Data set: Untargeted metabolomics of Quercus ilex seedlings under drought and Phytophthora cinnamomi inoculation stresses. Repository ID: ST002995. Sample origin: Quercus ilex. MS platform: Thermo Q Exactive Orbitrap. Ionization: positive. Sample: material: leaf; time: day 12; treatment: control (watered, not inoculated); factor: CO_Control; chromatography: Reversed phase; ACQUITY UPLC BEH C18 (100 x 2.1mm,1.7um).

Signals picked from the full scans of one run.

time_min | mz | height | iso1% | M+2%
5.87 | 551.211 | 1.5e6 | 33 | -
5.88 | 193.086 | 4.2e6 | 13 | -
5.88 | 302.690 | 5.4e6 | 36 | -
5.88 | 209.114 | 4.0e6 | 12 | -
5.88 | 211.096 | 3.8e6 | 11 | -
5.88 | 583.453 | 3.1e6 | 31 | -
5.88 | 592.265 | 2.5e6 | - | -
5.89 | 653.110 | 4.3e6 | 34 | 8
5.89 | 611.484 | 3.8e6 | 34 | 6
5.89 | 294.708 | 2.4e6 | 38 | -
5.89 | 586.306 | 1.4e6 | 27 | -
5.90 | 569.279 | 3.5e6 | 30 | -
5.90 | 591.261 | 9.0e6 | - | -
5.90 | 435.222 | 4.1e6 | 24 | -
5.91 | 461.856 | 1.3e6 | 66 | -
5.91 | 219.101 | 5.8e6 | 14 | -
5.91 | 561.251 | 4.5e6 | 26 | 6
5.91 | 289.070 | 2.2e6 | 18 | -
5.91 | 417.211 | 1.7e6 | 21 | -
5.91 | 409.091 | 1.4e6 | - | -
5.92 | 462.175 | 1.3e6 | 27 | -
5.93 | 350.217 | 9.9e6 | 18 | -
5.93 | 107.049 | 2.0e6 | - | -
5.93 | 391.174 | 1.5e6 | 22 | -
5.93 | 503.151 | 1.3e6 | 26 | -
5.93 | 459.125 | 5.2e6 | 22 | -
5.93 | 238.049 | 1.6e6 | 25 | -
5.94 | 627.240 | 7.8e6 | 36 | 7
5.94 | 149.096 | 7.3e6 | 10 | -
5.94 | 299.148 | 6.9e6 | 17 | -
5.94 | 449.071 | 3.6e6 | 25 | -
5.94 | 165.075 | 3.2e6 | - | -
5.94 | 485.198 | 2.7e6 | 23 | -
5.94 | 378.248 | 2.0e6 | 19 | -
5.94 | 344.206 | 1.8e6 | 22 | -
5.94 | 316.175 | 1.3e6 | - | -
5.94 | 413.177 | 3.3e6 | 23 | 25
5.94 | 421.146 | 1.6e6 | 26 | -
5.94 | 405.128 | 1.6e6 | - | -
5.94 | 401.287 | 1.3e6 | - | -
